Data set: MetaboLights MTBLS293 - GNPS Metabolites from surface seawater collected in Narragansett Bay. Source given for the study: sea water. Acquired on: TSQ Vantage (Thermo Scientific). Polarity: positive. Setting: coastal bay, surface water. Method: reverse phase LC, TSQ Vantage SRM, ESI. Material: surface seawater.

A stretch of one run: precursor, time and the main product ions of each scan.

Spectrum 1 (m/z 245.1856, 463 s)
	85.8902 / 0.973
	86.9580 / 1.000
	133.1157 / 0.138
	200.1466 / 0.425
	201.0955 / 0.153
	205.0371 / 0.155
	222.9781 / 0.047
	225.2351 / 0.081
	228.1758 / 0.277
	229.1304 / 0.311

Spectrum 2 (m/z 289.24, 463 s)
	144.9768 / 0.346
	197.9583 / 0.182
	200.0778 / 0.281
	220.9495 / 0.229
	229.1438 / 0.200
	242.9280 / 0.283
	244.0716 / 0.240
	247.9836 / 0.182
	271.0248 / 1.000
	283.0793 / 0.384

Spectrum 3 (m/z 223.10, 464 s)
	109.0267 / 0.022
	155.0069 / 0.020
	163.0777 / 0.054
	164.1371 / 0.020
	176.9846 / 1.000
	177.9984 / 0.148
	181.2081 / 0.038
	196.0364 / 0.020
	204.9710 / 0.169
	207.0761 / 0.068

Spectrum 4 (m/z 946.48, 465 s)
	413.2216 / 0.234
	455.9134 / 0.585
	642.6121 / 0.375
	676.7533 / 0.210
	709.6495 / 0.663
	713.4026 / 1.000
	726.3441 / 0.291
	772.2249 / 0.235
	877.1537 / 0.521
	881.5864 / 0.995

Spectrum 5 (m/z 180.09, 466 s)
	90.0089 / 0.100
	92.9616 / 0.078
	122.0812 / 0.252
	124.0908 / 0.166
	138.0440 / 0.142
	138.9206 / 0.282
	151.9070 / 0.262
	162.0793 / 0.714
	162.8877 / 1.000
	180.0867 / 0.984

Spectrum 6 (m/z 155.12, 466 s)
	72.9868 / 0.666
	93.0064 / 0.056
	98.8574 / 0.081
	108.9424 / 0.221
	110.9849 / 0.087
	113.0191 / 0.077
	113.8635 / 0.385
	126.9616 / 0.077
	136.9649 / 1.000
	146.1288 / 0.067

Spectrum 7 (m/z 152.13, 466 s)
	90.0319 / 0.055
	106.9877 / 0.091
	107.8775 / 0.206
	108.9161 / 0.053
	110.0323 / 0.100
	110.9419 / 0.170
	125.1130 / 0.054
	130.9297 / 0.141
	134.0511 / 0.113
	134.9923 / 1.000

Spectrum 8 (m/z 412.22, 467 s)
	283.0471 / 0.063
	323.3141 / 0.046
	348.8506 / 0.062
	367.0833 / 1.000
	370.0479 / 0.061
	376.9227 / 0.113
	394.0948 / 0.283
	395.1403 / 0.191
	399.9424 / 0.066
	402.8921 / 0.138

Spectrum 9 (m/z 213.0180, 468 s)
	87.9549 / 0.265
	157.1155 / 0.183
	166.8178 / 1.000
	169.1941 / 0.081
	170.0159 / 0.500
	171.9355 / 0.267
	177.0661 / 0.237
	181.1132 / 0.142
	194.0470 / 0.248
	195.0236 / 0.988

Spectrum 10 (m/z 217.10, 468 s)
	127.0202 / 0.028
	143.9410 / 1.000
	155.9817 / 0.034
	170.9647 / 0.262
	172.9981 / 0.210
	174.9859 / 0.056
	188.0814 / 0.031
	199.0618 / 0.080
	200.1121 / 0.030
	208.1527 / 0.061

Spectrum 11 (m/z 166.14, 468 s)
	83.9265 / 0.120
	104.0452 / 0.176
	106.8759 / 0.109
	109.9314 / 0.124
	120.0622 / 0.870
	123.9557 / 0.263
	124.8714 / 0.732
	126.0070 / 0.165
	147.9946 / 0.342
	149.1327 / 1.000

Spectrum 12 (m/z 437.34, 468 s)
	260.7136 / 0.044
	281.2909 / 0.052
	309.1460 / 0.050
	384.3140 / 0.065
	391.0665 / 0.262
	391.9909 / 1.000
	396.0988 / 0.058
	417.4654 / 0.060
	418.9786 / 0.063
	428.3798 / 0.119

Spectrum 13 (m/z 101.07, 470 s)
	58.9380 / 1.000
	68.9167 / 0.024
	73.0125 / 0.282
	74.0261 / 0.415
	83.0013 / 0.779
	83.8676 / 0.039
	86.9167 / 0.035

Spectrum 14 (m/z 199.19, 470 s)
	80.9595 / 0.057
	82.9172 / 0.055
	97.0902 / 0.070
	97.9668 / 0.102
	107.0114 / 0.060
	111.0781 / 0.065
	122.1333 / 0.065
	157.8704 / 1.000
	161.0212 / 0.070
	181.0354 / 0.301

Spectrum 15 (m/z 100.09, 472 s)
	58.0209 / 0.504
	59.0051 / 0.315
	71.0466 / 0.259
	72.0314 / 1.000
	73.0258 / 0.134
	83.0657 / 0.587

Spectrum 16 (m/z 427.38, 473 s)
	129.0195 / 0.330
	147.0781 / 0.124
	269.0726 / 1.000
	287.0742 / 0.450
	364.9606 / 0.099
	381.3297 / 0.160
	392.8851 / 0.124
	410.1894 / 0.158
	417.6974 / 0.144
	418.2492 / 0.178

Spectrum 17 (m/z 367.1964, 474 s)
	133.1018 / 0.365
	150.9783 / 0.356
	154.9612 / 0.770
	199.0892 / 0.804
	243.0353 / 1.000
	261.0803 / 0.854
	279.0349 / 0.708
	305.1135 / 0.576
	323.1972 / 0.904
	349.0960 / 0.810

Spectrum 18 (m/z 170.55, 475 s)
	88.8806 / 1.000
	96.9861 / 0.019
	111.1321 / 0.031
	112.0961 / 0.025
	126.1543 / 0.024
	127.0710 / 0.018
	128.9542 / 0.017
	152.0062 / 0.123
	153.1261 / 0.081
	161.0221 / 0.039

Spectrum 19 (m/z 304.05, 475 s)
	192.2477 / 0.311
	223.0785 / 0.293
	241.0875 / 0.261
	259.1023 / 0.268
	262.9762 / 1.000
	263.8004 / 0.271
	285.0868 / 0.499
	286.0247 / 0.713
	287.1359 / 0.629
	297.7259 / 0.917

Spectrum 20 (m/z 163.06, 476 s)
	72.9488 / 0.029
	90.8911 / 0.086
	98.9741 / 0.029
	107.0294 / 0.039
	116.9527 / 0.344
	119.9078 / 0.058
	120.9230 / 1.000
	121.8518 / 0.147
	139.0533 / 0.073
	144.9533 / 0.038

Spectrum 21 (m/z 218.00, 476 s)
	146.9138 / 0.198
	156.1672 / 0.264
	173.0293 / 0.367
	176.9355 / 0.848
	183.0997 / 0.288
	196.1382 / 0.178
	199.0946 / 0.233
	200.0179 / 0.247
	201.0231 / 0.536
	207.9929 / 1.000

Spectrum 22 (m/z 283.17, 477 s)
	89.0253 / 0.119
	134.0974 / 0.357
	177.2268 / 0.140
	211.1956 / 0.188
	238.0921 / 0.104
	241.8009 / 0.175
	245.1923 / 0.102
	247.0535 / 0.183
	251.1698 / 0.130
	265.2113 / 1.000

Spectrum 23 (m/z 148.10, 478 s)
	71.9787 / 0.204
	79.8803 / 0.091
	92.1107 / 0.055
	103.9885 / 0.152
	119.1349 / 0.047
	120.0232 / 0.389
	127.1099 / 1.000

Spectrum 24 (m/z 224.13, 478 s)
	92.9463 / 0.112
	160.9464 / 0.118
	164.9110 / 0.713
	177.1272 / 0.158
	177.9805 / 0.679
	179.0690 / 0.388
	182.8962 / 1.000
	206.0412 / 0.631
	207.1274 / 0.354
	224.1313 / 0.177

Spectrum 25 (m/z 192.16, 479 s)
	60.0353 / 0.052
	118.9719 / 0.638
	145.9268 / 0.094
	148.9736 / 0.611
	149.8688 / 1.000
	164.1004 / 0.199
	168.8443 / 0.210
	174.2258 / 0.869
	174.9938 / 0.611
	179.9112 / 0.147

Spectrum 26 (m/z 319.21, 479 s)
	171.0096 / 1.000
	197.2373 / 0.192
	228.8334 / 0.174
	261.1483 / 0.189
	273.2718 / 0.197
	274.0703 / 0.134
	277.7910 / 0.438
	301.1987 / 0.609
	302.2255 / 0.234
	310.9633 / 0.228

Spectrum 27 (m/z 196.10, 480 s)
	95.1005 / 0.119
	133.1290 / 0.130
	140.1003 / 0.115
	149.8986 / 0.322
	153.9172 / 0.113
	154.9356 / 0.712
	161.0579 / 1.000
	175.0221 / 0.178
	178.1074 / 0.479
	179.0565 / 0.533

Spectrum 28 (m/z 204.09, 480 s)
	144.0499 / 0.185
	147.8892 / 0.102
	158.1060 / 0.173
	162.0950 / 0.302
	167.9945 / 0.207
	169.0243 / 0.233
	173.9652 / 0.107
	176.1107 / 0.172
	185.9615 / 0.869
	186.9801 / 1.000

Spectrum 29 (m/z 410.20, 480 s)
	200.9753 / 0.040
	213.0645 / 0.304
	229.0380 / 0.170
	319.8183 / 0.044
	356.1331 / 0.054
	375.1197 / 1.000
	381.4475 / 0.053
	391.9693 / 0.427
	392.8322 / 0.139
	400.7386 / 0.106

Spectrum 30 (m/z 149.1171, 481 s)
	72.8969 / 1.000
	116.9624 / 0.514
	131.0003 / 0.587

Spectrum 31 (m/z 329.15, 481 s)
	135.9462 / 1.000
	166.0831 / 0.091
	206.0534 / 0.115
	219.1974 / 0.035
	268.9749 / 0.037
	283.2554 / 0.078
	284.2342 / 0.035
	293.1245 / 0.092
	311.1166 / 0.294
	312.1332 / 0.516

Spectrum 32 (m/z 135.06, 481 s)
	73.0246 / 0.385
	88.9372 / 1.000
	107.0297 / 0.141
	116.9591 / 0.808

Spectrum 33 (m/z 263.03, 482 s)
	116.0368 / 0.031
	189.0940 / 0.020
	190.8479 / 0.016
	206.1482 / 0.027
	216.9034 / 1.000
	218.9942 / 0.021
	219.9929 / 0.023
	221.0281 / 0.042
	234.8045 / 0.101
	245.0310 / 0.148

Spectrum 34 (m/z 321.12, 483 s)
	149.0564 / 0.155
	156.1421 / 0.319
	172.1776 / 0.077
	261.0237 / 1.000
	275.0652 / 0.558
	277.2695 / 0.145
	279.8362 / 0.104
	284.9074 / 0.353
	288.9838 / 0.149
	303.1743 / 0.312

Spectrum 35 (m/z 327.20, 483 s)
	131.0982 / 0.017
	132.9713 / 1.000
	177.0487 / 0.542
	214.9917 / 0.018
	221.0237 / 0.221
	233.0393 / 0.014
	239.1694 / 0.252
	265.0342 / 0.063
	283.1752 / 0.202
	309.0728 / 0.162

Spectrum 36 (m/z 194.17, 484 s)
	134.9672 / 0.283
	138.0051 / 0.036
	149.0845 / 0.210
	151.9374 / 0.094
	152.8607 / 1.000
	159.1985 / 0.034
	166.0557 / 0.057
	171.0150 / 0.053
	173.1438 / 0.051
	177.1522 / 0.054

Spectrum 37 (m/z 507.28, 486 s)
	183.0722 / 0.040
	395.1310 / 0.049
	417.2247 / 0.046
	435.1564 / 0.083
	453.3033 / 0.104
	465.8238 / 0.039
	471.0509 / 0.555
	489.1721 / 1.000
	489.8056 / 0.029
	498.0269 / 0.059

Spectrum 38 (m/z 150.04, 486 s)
	72.8842 / 0.439
	74.0111 / 0.456
	104.0082 / 0.116
	104.9361 / 0.103
	105.9165 / 0.684
	116.9199 / 0.103
	118.0375 / 0.628
	122.0301 / 0.244
	131.9334 / 1.000
	132.8969 / 0.287

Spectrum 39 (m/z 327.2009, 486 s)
	133.0373 / 1.000
	133.9503 / 0.411
	176.9692 / 0.227
	178.0311 / 0.205
	221.9660 / 0.245
	240.0140 / 0.174
	265.9501 / 0.086
	283.1240 / 0.074
	284.1469 / 0.195
	310.0291 / 0.208

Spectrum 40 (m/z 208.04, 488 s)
	125.8799 / 0.049
	136.1394 / 0.050
	148.9844 / 0.181
	166.8742 / 0.279
	180.0872 / 0.064
	184.8394 / 0.055
	186.9933 / 0.072
	190.0434 / 0.365
	190.9102 / 1.000
	192.0484 / 0.054

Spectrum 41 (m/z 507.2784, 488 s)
	361.0802 / 0.082
	418.0697 / 0.060
	436.2339 / 0.091
	445.3089 / 0.063
	446.1378 / 0.056
	453.7696 / 0.086
	454.2884 / 0.117
	466.2775 / 0.049
	472.1086 / 0.826
	490.1905 / 1.000

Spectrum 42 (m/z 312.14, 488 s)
	193.0013 / 0.049
	202.0940 / 0.045
	202.9933 / 0.095
	220.0647 / 0.080
	230.0729 / 0.051
	248.2014 / 0.186
	266.1479 / 1.000
	266.8751 / 0.040
	294.1175 / 0.268
	295.1238 / 0.084

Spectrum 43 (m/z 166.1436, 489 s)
	120.0805 / 0.362
	122.1079 / 0.040
	123.1056 / 0.024
	124.0794 / 0.030
	124.9065 / 0.123
	126.0877 / 0.053
	138.1371 / 0.032
	145.1277 / 0.022
	148.0820 / 0.051
	148.9935 / 1.000

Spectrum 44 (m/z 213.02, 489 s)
	87.9908 / 0.203
	126.8999 / 0.362
	138.9865 / 0.123
	170.1512 / 0.825
	171.1037 / 0.195
	171.8801 / 0.150
	177.1497 / 0.165
	184.9649 / 0.113
	193.9950 / 0.204
	195.0667 / 1.000

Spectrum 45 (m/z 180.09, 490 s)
	88.0444 / 0.083
	133.9109 / 0.096
	135.9503 / 0.069
	138.0095 / 0.261
	138.8876 / 0.291
	151.8393 / 0.211
	159.0295 / 0.319
	162.0848 / 0.556
	162.9508 / 1.000
	166.0413 / 0.137

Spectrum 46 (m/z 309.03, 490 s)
	191.1546 / 0.183
	220.0987 / 0.250
	263.0215 / 0.867
	267.7414 / 0.758
	268.3167 / 0.167
	274.1074 / 0.165
	286.1654 / 0.461
	290.2117 / 0.221
	291.1084 / 1.000
	300.2987 / 0.169

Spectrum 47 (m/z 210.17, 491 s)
	123.9473 / 0.053
	142.1332 / 0.024
	150.1174 / 0.016
	167.1585 / 0.020
	168.9686 / 0.144
	175.0112 / 0.030
	192.0601 / 0.156
	192.9830 / 1.000
	194.1524 / 0.033
	200.8857 / 0.042

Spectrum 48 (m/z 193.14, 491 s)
	58.9009 / 0.063
	116.9184 / 0.392
	134.9705 / 0.035
	147.8917 / 0.012
	150.1099 / 0.012
	151.8514 / 1.000
	165.0699 / 0.025
	169.8237 / 0.026
	174.9887 / 0.160
	176.0049 / 0.018

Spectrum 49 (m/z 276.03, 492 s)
	142.1823 / 0.358
	174.1019 / 0.164
	187.1138 / 0.146
	197.1452 / 0.166
	216.1047 / 0.195
	230.1049 / 0.277
	234.1535 / 0.135
	234.7876 / 1.000
	258.0360 / 0.412
	259.0544 / 0.189

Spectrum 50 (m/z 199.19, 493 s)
	82.9007 / 0.118
	83.8701 / 0.093
	96.9759 / 0.144
	98.0652 / 0.089
	110.9081 / 0.178
	157.0377 / 0.103
	157.9608 / 1.000
	160.9251 / 0.104
	163.0981 / 0.099
	181.0161 / 0.480

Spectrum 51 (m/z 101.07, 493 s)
	58.9147 / 0.383
	59.8927 / 1.000
	74.0825 / 0.050
	82.8751 / 0.256
	87.0741 / 0.021

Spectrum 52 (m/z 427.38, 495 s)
	129.0059 / 0.299
	251.0851 / 0.087
	268.9937 / 1.000
	287.1028 / 0.241
	345.7611 / 0.087
	381.0583 / 0.068
	383.0456 / 0.069
	391.3418 / 0.086
	408.9825 / 0.130
	418.2009 / 0.102

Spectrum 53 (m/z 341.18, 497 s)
	102.9629 / 0.270
	133.0482 / 0.207
	171.1158 / 0.182
	191.1706 / 0.181
	207.0324 / 0.260
	235.0744 / 0.863
	252.8850 / 0.245
	295.0095 / 0.302
	297.1729 / 0.271
	323.0036 / 1.000

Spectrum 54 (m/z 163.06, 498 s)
	89.0375 / 0.029
	90.9384 / 0.092
	107.0127 / 0.070
	116.9507 / 0.360
	119.9695 / 0.039
	120.8799 / 1.000
	121.8860 / 0.186
	134.9395 / 0.042
	138.8467 / 0.092
	145.0076 / 0.035

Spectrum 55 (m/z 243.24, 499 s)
	126.9432 / 0.113
	137.0638 / 0.033
	150.9743 / 0.194
	197.1532 / 0.035
	198.1708 / 1.000
	206.9237 / 0.079
	215.1961 / 0.042
	222.0639 / 0.030
	224.9950 / 0.448
	226.1011 / 0.132

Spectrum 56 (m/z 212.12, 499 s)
	93.9342 / 0.890
	118.9265 / 0.880
	170.0360 / 0.046
	170.9022 / 0.033
	175.8127 / 0.013
	194.1062 / 0.051
	195.0094 / 1.000

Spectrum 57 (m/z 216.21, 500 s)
	143.0857 / 0.065
	170.0699 / 0.125
	171.1266 / 0.227
	173.0145 / 0.101
	175.0019 / 0.908
	180.2127 / 0.085
	181.1064 / 0.106
	188.1629 / 0.239
	198.0812 / 1.000
	199.1465 / 0.284

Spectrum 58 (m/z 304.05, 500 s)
	153.0467 / 0.093
	191.0575 / 0.090
	223.2230 / 0.090
	246.1201 / 0.216
	248.1532 / 0.197
	258.0338 / 0.238
	262.8708 / 1.000
	268.9549 / 0.109
	286.0352 / 0.262
	286.9381 / 0.896

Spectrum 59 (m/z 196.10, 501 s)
	84.0229 / 0.138
	150.9403 / 0.146
	154.0885 / 0.171
	154.8844 / 1.000
	159.8587 / 0.098
	161.0683 / 0.534
	174.9802 / 0.120
	177.9278 / 0.288
	179.0361 / 0.521
	187.0539 / 0.189

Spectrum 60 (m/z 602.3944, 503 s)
	382.7453 / 0.605
	471.0916 / 0.778
	535.0017 / 0.539
	557.8358 / 0.670
	571.1241 / 0.708
	584.2875 / 0.893
	584.8340 / 1.000
	589.4825 / 0.628
	592.7255 / 0.619
	593.2908 / 0.562

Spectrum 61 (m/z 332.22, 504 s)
	173.0895 / 0.239
	200.9829 / 1.000
	207.0922 / 0.016
	279.0039 / 0.016
	291.0981 / 0.021
	293.8381 / 0.020
	296.8803 / 0.048
	304.1334 / 0.016
	314.1276 / 0.102
	315.0160 / 0.061

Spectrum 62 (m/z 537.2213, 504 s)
	278.1109 / 0.467
	359.1647 / 0.492
	378.9017 / 0.412
	387.1151 / 0.338
	402.7339 / 0.355
	463.8683 / 0.560
	471.2426 / 1.000
	512.3835 / 0.625
	524.9500 / 0.929
	528.3571 / 0.613

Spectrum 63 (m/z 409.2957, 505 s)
	160.9826 / 0.191
	200.1940 / 0.125
	212.1763 / 0.554
	362.8998 / 1.000
	367.4167 / 0.186
	385.9140 / 0.141
	391.0581 / 0.718
	391.7538 / 0.417
	392.3220 / 0.168
	399.7911 / 0.341

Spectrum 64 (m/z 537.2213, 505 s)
	380.1496 / 0.615
	458.1780 / 0.540
	472.3442 / 0.474
	473.7837 / 0.496
	515.2963 / 0.482
	519.3782 / 0.557
	520.3311 / 0.841
	521.4097 / 0.659
	528.8950 / 0.643
	529.4058 / 1.000

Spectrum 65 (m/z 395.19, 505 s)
	183.2373 / 0.108
	215.1831 / 0.066
	229.1712 / 0.068
	232.9399 / 0.090
	277.2797 / 0.102
	278.1807 / 0.313
	358.9094 / 0.108
	377.1250 / 1.000
	378.1547 / 0.078
	385.8177 / 0.115

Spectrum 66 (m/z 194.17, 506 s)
	57.9401 / 0.042
	59.0004 / 0.033
	116.9394 / 0.087
	117.9870 / 0.110
	135.0556 / 0.166
	151.9302 / 0.127
	152.8823 / 1.000
	166.1461 / 0.040
	175.9795 / 0.119
	177.1410 / 0.043

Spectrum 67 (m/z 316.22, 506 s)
	157.1349 / 0.164
	182.0794 / 0.027
	185.0458 / 1.000
	187.9727 / 0.038
	253.1216 / 0.023
	274.9857 / 0.045
	281.0456 / 0.033
	284.0446 / 0.026
	298.0221 / 0.087
	299.0875 / 0.184

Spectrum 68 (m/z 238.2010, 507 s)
	118.9655 / 0.058
	132.9567 / 0.088
	163.1237 / 0.082
	179.1621 / 0.052
	193.0368 / 0.196
	193.9637 / 1.000
	198.0742 / 0.248
	203.1826 / 0.168
	220.9951 / 0.619
	230.1363 / 0.062

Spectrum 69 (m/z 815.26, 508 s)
	358.0614 / 0.331
	463.9694 / 0.299
	487.0166 / 0.292
	704.2278 / 0.246
	726.3951 / 0.281
	756.4170 / 0.351
	777.9095 / 0.399
	797.2986 / 0.883
	797.9000 / 0.395
	799.8766 / 1.000

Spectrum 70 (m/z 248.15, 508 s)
	86.8652 / 0.107
	115.0716 / 0.083
	197.2361 / 0.190
	204.1175 / 0.139
	206.9771 / 0.238
	212.9834 / 0.750
	219.9613 / 0.119
	230.0564 / 0.671
	231.0995 / 1.000
	241.8694 / 0.267

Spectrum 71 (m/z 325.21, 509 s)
	212.1322 / 0.025
	213.0928 / 0.029
	235.9600 / 0.029
	268.0150 / 0.216
	269.1092 / 1.000
	279.1183 / 0.024
	280.3299 / 0.022
	289.0580 / 0.035
	293.0928 / 0.030
	307.0097 / 0.108

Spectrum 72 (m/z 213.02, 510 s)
	93.9537 / 0.773
	95.0262 / 0.095
	118.9286 / 0.921
	119.9782 / 0.081
	166.8297 / 0.253
	170.1793 / 0.067
	171.8439 / 0.053
	177.0221 / 0.045
	195.0372 / 1.000
	196.0714 / 0.125

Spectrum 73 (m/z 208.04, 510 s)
	149.1758 / 0.199
	162.0613 / 0.079
	164.0711 / 0.161
	165.1119 / 0.091
	166.8848 / 1.000
	180.0912 / 0.076
	184.9880 / 0.301
	189.1097 / 0.079
	189.9674 / 0.302
	191.0622 / 0.207

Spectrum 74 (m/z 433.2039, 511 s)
	201.1989 / 0.135
	217.1449 / 0.159
	377.1751 / 0.214
	387.0616 / 0.279
	389.3146 / 0.160
	396.7498 / 0.227
	397.3356 / 0.140
	410.2569 / 0.152
	414.2946 / 0.359
	415.2306 / 1.000

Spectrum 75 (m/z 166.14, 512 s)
	116.0194 / 0.109
	120.0651 / 0.470
	121.0822 / 0.066
	124.1547 / 0.146
	124.9373 / 0.617
	126.1009 / 0.117
	131.0026 / 0.056
	148.0113 / 0.460
	149.0593 / 1.000
	157.1913 / 0.153

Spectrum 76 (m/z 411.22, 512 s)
	133.0270 / 0.670
	154.9736 / 0.858
	195.1084 / 0.399
	243.0388 / 0.753
	261.0871 / 0.416
	287.1474 / 0.335
	305.2433 / 0.901
	323.1543 / 0.915
	367.1192 / 1.000
	393.1313 / 0.920

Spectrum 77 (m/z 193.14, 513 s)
	99.0475 / 0.016
	116.9755 / 0.771
	134.8963 / 0.101
	136.8884 / 0.025
	151.9238 / 1.000
	169.8570 / 0.029
	174.9357 / 0.206
	176.1491 / 0.023

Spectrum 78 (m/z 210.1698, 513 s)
	153.9627 / 0.045
	164.0767 / 0.036
	167.9972 / 0.082
	168.9161 / 0.232
	175.0540 / 0.031
	181.9186 / 0.090
	186.8710 / 0.045
	192.1152 / 0.189
	192.9872 / 1.000
	194.0378 / 0.104

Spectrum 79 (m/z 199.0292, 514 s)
	68.8970 / 0.286
	80.9241 / 0.310
	82.9357 / 0.790
	92.9639 / 0.343
	96.9345 / 0.617
	107.0746 / 0.315
	111.0329 / 0.333
	120.9598 / 0.367
	157.9118 / 1.000
	181.0772 / 0.365

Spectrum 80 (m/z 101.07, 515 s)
	59.0269 / 0.383
	59.9178 / 1.000
	73.9733 / 0.019
	82.9922 / 0.221
	84.0501 / 0.137

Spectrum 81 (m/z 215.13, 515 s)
	102.9440 / 0.162
	123.0688 / 0.176
	140.9886 / 0.251
	169.1346 / 0.173
	171.1342 / 0.138
	173.0972 / 0.177
	174.0112 / 0.489
	183.1239 / 0.123
	193.8906 / 0.554
	197.0818 / 1.000

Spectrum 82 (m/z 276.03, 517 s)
	171.1734 / 0.053
	230.1965 / 0.178
	230.9670 / 0.144
	234.2876 / 0.179
	234.8925 / 1.000
	241.0005 / 0.154
	257.0416 / 0.235
	258.1649 / 0.410
	259.1440 / 0.092
	261.2797 / 0.051

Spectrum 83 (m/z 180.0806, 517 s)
	98.9648 / 0.028
	135.0535 / 0.042
	138.9320 / 0.115
	139.8343 / 1.000
	144.8596 / 0.072
	148.9951 / 0.075
	153.0326 / 0.028
	159.9820 / 0.114
	163.0048 / 0.394
	164.0796 / 0.046

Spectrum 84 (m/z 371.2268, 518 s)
	132.9578 / 1.000
	177.0158 / 0.822
	195.1099 / 0.048
	220.9880 / 0.264
	239.0196 / 0.060
	265.0583 / 0.199
	283.1535 / 0.437
	309.0750 / 0.060
	327.0961 / 0.403
	353.1205 / 0.206

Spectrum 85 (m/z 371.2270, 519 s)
	132.9955 / 1.000
	134.0994 / 0.100
	176.9549 / 0.778
	178.0320 / 0.159
	221.0955 / 0.219
	265.0419 / 0.219
	283.1043 / 0.312
	284.0553 / 0.099
	327.1989 / 0.315
	352.9818 / 0.117

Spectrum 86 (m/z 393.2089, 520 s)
	237.9460 / 0.190
	262.7561 / 0.460
	295.3607 / 0.243
	359.8275 / 0.172
	362.7015 / 0.223
	375.7356 / 0.233
	376.2851 / 1.000
	377.1553 / 0.327
	378.2891 / 0.614
	385.0506 / 0.750

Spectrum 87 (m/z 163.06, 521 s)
	91.0613 / 0.108
	98.9737 / 0.044
	106.9813 / 0.069
	116.9820 / 0.426
	119.8483 / 0.040
	120.9483 / 1.000
	121.8692 / 0.281
	135.1331 / 0.074
	139.9345 / 0.066
	144.8476 / 0.049

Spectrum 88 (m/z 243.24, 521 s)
	132.0574 / 0.048
	150.8205 / 0.054
	182.8508 / 0.051
	197.0111 / 0.468
	198.1932 / 1.000
	202.0289 / 0.078
	219.9123 / 0.090
	222.2307 / 0.087
	225.0747 / 0.300
	233.9007 / 0.060

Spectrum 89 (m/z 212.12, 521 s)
	93.9419 / 0.872
	118.9395 / 1.000
	130.0208 / 0.039
	135.0825 / 0.029
	152.9102 / 0.067
	168.1824 / 0.034
	170.0793 / 0.330
	170.8961 / 0.166
	194.0897 / 0.152
	195.0319 / 0.900

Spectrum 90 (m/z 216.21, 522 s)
	121.0876 / 0.165
	138.0436 / 0.238
	144.0373 / 0.157
	171.0326 / 0.329
	172.9983 / 0.214
	174.8293 / 1.000
	181.0356 / 0.290
	198.0332 / 0.996
	199.1315 / 0.866
	206.9946 / 0.586

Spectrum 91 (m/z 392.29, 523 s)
	148.8990 / 1.000
	149.9394 / 0.493
	167.0229 / 0.285
	168.1324 / 0.057
	260.1540 / 0.050
	260.8868 / 0.065
	278.9807 / 0.148
	280.2131 / 0.160
	311.7101 / 0.065
	374.1706 / 0.077

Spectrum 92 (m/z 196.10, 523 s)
	84.0547 / 0.120
	95.0433 / 0.078
	137.9952 / 0.138
	139.0718 / 0.098
	153.8398 / 0.191
	154.8776 / 1.000
	161.1821 / 0.340
	175.0058 / 0.202
	177.9676 / 0.634
	178.9025 / 0.492

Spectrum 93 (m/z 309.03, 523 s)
	245.1588 / 0.418
	246.1759 / 0.159
	249.0648 / 0.105
	263.0085 / 0.606
	268.0416 / 0.491
	273.1474 / 0.174
	290.2234 / 0.391
	291.0477 / 1.000
	292.3581 / 0.122
	309.0313 / 0.145

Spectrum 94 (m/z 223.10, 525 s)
	88.9313 / 0.058
	102.9475 / 0.069
	116.9507 / 0.106
	147.0444 / 0.059
	163.0509 / 0.196
	176.9840 / 1.000
	177.9822 / 0.088
	190.9769 / 0.097
	195.1110 / 0.066
	205.0206 / 0.451

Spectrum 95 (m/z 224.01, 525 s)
	164.0566 / 0.211
	164.9496 / 1.000
	177.0053 / 0.671
	178.1336 / 0.371
	182.0076 / 0.126
	182.8577 / 0.976
	205.2097 / 0.242
	205.9316 / 0.206
	206.9336 / 0.292
	209.0640 / 0.173

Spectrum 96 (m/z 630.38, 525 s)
	228.1262 / 0.351
	239.1600 / 0.341
	353.3177 / 0.323
	371.0376 / 0.706
	484.3521 / 1.000
	554.4839 / 0.333
	594.5558 / 0.499
	612.3203 / 0.848
	620.8286 / 0.443
	622.0303 / 0.453

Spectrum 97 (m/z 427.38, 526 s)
	128.8649 / 0.237
	229.0468 / 0.197
	268.9173 / 1.000
	286.7333 / 0.181
	287.2784 / 0.421
	373.9223 / 0.086
	381.1440 / 0.145
	391.0804 / 0.128
	409.2191 / 0.149
	409.9146 / 0.159

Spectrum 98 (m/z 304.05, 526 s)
	172.1701 / 0.090
	183.2318 / 0.094
	215.1375 / 1.000
	246.1314 / 0.092
	251.1963 / 0.090
	258.9423 / 0.142
	262.8301 / 0.562
	269.1015 / 0.148
	286.0695 / 0.445
	287.0344 / 0.477

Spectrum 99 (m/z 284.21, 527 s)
	134.9541 / 0.072
	160.0769 / 0.044
	235.2239 / 0.047
	237.7518 / 0.051
	243.0507 / 0.165
	248.1900 / 0.074
	260.7355 / 0.075
	265.1260 / 0.128
	265.9886 / 0.279
	267.0695 / 1.000

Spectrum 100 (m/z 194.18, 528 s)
	57.9484 / 0.046
	99.9224 / 0.066
	135.0658 / 0.227
	138.0288 / 0.060
	148.0550 / 0.028
	151.9171 / 0.088
	152.8160 / 1.000
	166.0608 / 0.090
	175.8984 / 0.069
	176.9947 / 0.043

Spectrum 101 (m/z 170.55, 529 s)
	88.8967 / 1.000
	110.0218 / 0.017
	125.0464 / 0.024
	128.0690 / 0.065
	128.9400 / 0.032
	138.0563 / 0.021
	142.1397 / 0.027
	152.0125 / 0.102
	152.9648 / 0.058
	154.8575 / 0.081

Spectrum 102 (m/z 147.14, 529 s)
	68.9606 / 0.140
	101.0705 / 0.152
	102.9468 / 0.215
	104.9689 / 0.361
	105.9885 / 0.657
	118.8755 / 0.292
	125.9606 / 0.835
	128.9148 / 0.161
	136.0285 / 0.635
	138.0931 / 1.000

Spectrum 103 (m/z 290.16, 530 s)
	220.0052 / 0.082
	227.1656 / 0.124
	244.9740 / 0.155
	249.0019 / 0.280
	253.8267 / 0.246
	255.1002 / 0.445
	257.0552 / 0.089
	272.0747 / 0.315
	272.9759 / 1.000
	290.1603 / 0.091

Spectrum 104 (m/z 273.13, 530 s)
	92.9298 / 0.086
	183.2159 / 0.091
	189.2038 / 0.094
	215.2073 / 0.181
	228.1035 / 0.103
	237.0912 / 0.098
	245.0512 / 0.352
	255.1691 / 1.000
	263.7292 / 0.118
	264.7553 / 0.116

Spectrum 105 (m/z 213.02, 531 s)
	88.0758 / 0.177
	94.0401 / 0.341
	94.9723 / 0.160
	119.0650 / 0.383
	150.9265 / 0.103
	163.1213 / 0.099
	170.1696 / 0.189
	170.9854 / 0.085
	194.0651 / 0.225
	194.9761 / 1.000

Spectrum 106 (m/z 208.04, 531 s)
	149.0011 / 0.222
	162.1977 / 0.160
	164.0878 / 0.166
	166.9354 / 1.000
	180.0348 / 0.148
	184.9004 / 0.608
	190.1316 / 0.604
	191.1187 / 0.203
	191.9956 / 0.119
	208.0381 / 0.393

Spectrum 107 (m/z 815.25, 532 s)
	632.2216 / 0.520
	634.3461 / 0.514
	636.8299 / 0.310
	706.4703 / 0.560
	742.2572 / 0.871
	748.6466 / 0.694
	757.9484 / 1.000
	770.2849 / 0.689
	783.0841 / 0.411
	796.8140 / 0.734

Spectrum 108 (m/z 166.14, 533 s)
	72.0462 / 0.014
	107.0098 / 0.051
	119.9889 / 1.000
	121.9548 / 0.018
	123.9986 / 0.202
	124.9518 / 0.092
	133.8485 / 0.045
	138.1119 / 0.100
	148.0207 / 0.236
	149.0230 / 0.272

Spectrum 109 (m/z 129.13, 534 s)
	71.0543 / 0.073
	81.0577 / 0.036
	83.9697 / 0.073
	87.9869 / 0.038
	100.9533 / 0.148
	110.9692 / 1.000
	112.0332 / 0.129
	118.0808 / 0.055
	118.8802 / 0.066
	119.9137 / 0.217

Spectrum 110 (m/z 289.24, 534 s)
	201.2566 / 0.167
	226.2090 / 0.272
	242.8727 / 0.284
	247.2201 / 0.298
	247.8982 / 1.000
	248.8945 / 0.239
	250.7933 / 0.261
	260.8277 / 0.187
	271.1687 / 0.517
	273.1636 / 0.205

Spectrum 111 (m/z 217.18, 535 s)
	143.0320 / 0.269
	155.0248 / 0.285
	156.9956 / 0.135
	170.9737 / 0.206
	175.0463 / 0.305
	175.9274 / 0.370
	184.8036 / 0.161
	189.0591 / 0.165
	199.0036 / 1.000
	200.0996 / 0.203

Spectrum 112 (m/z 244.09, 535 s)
	150.0435 / 0.027
	165.0729 / 0.018
	197.8921 / 0.053
	199.1797 / 0.136
	201.1699 / 0.022
	202.9501 / 1.000
	207.9919 / 0.022
	216.0902 / 0.071
	226.2225 / 0.114
	227.1655 / 0.210

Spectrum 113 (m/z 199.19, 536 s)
	83.9735 / 0.163
	97.0028 / 0.150
	97.9917 / 0.110
	110.9257 / 0.146
	129.0344 / 0.169
	152.9769 / 0.194
	156.9949 / 0.108
	157.9170 / 0.755
	163.1560 / 0.146
	181.1055 / 1.000

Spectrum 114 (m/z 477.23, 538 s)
	345.2542 / 0.104
	347.0939 / 0.106
	348.4107 / 0.270
	371.2175 / 0.120
	418.3517 / 0.235
	433.3244 / 0.125
	459.2480 / 1.000
	460.1007 / 0.140
	467.3392 / 0.287
	468.3241 / 0.106

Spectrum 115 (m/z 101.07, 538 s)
	54.9160 / 0.065
	58.8643 / 0.437
	59.8768 / 1.000
	73.0433 / 0.033
	74.1667 / 0.012
	82.9268 / 0.236

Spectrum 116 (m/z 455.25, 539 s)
	154.9747 / 0.583
	199.0144 / 0.562
	243.0951 / 0.423
	261.0780 / 0.530
	287.1064 / 0.243
	305.2485 / 0.609
	349.0691 / 0.375
	367.2022 / 0.716
	411.1625 / 1.000
	437.1273 / 0.312

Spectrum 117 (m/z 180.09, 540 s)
	71.0691 / 0.259
	89.9046 / 0.162
	109.1115 / 0.089
	116.1172 / 0.124
	120.0377 / 0.282
	134.1769 / 0.255
	138.9877 / 0.285
	158.8224 / 0.981
	161.9287 / 0.715
	162.9506 / 1.000

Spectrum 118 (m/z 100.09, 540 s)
	56.8957 / 0.094
	58.0000 / 0.014
	58.9503 / 0.108
	69.9496 / 0.079
	71.9511 / 0.556
	72.9276 / 0.090
	78.9068 / 0.072
	81.9393 / 0.134
	82.9644 / 1.000
	97.0015 / 0.122
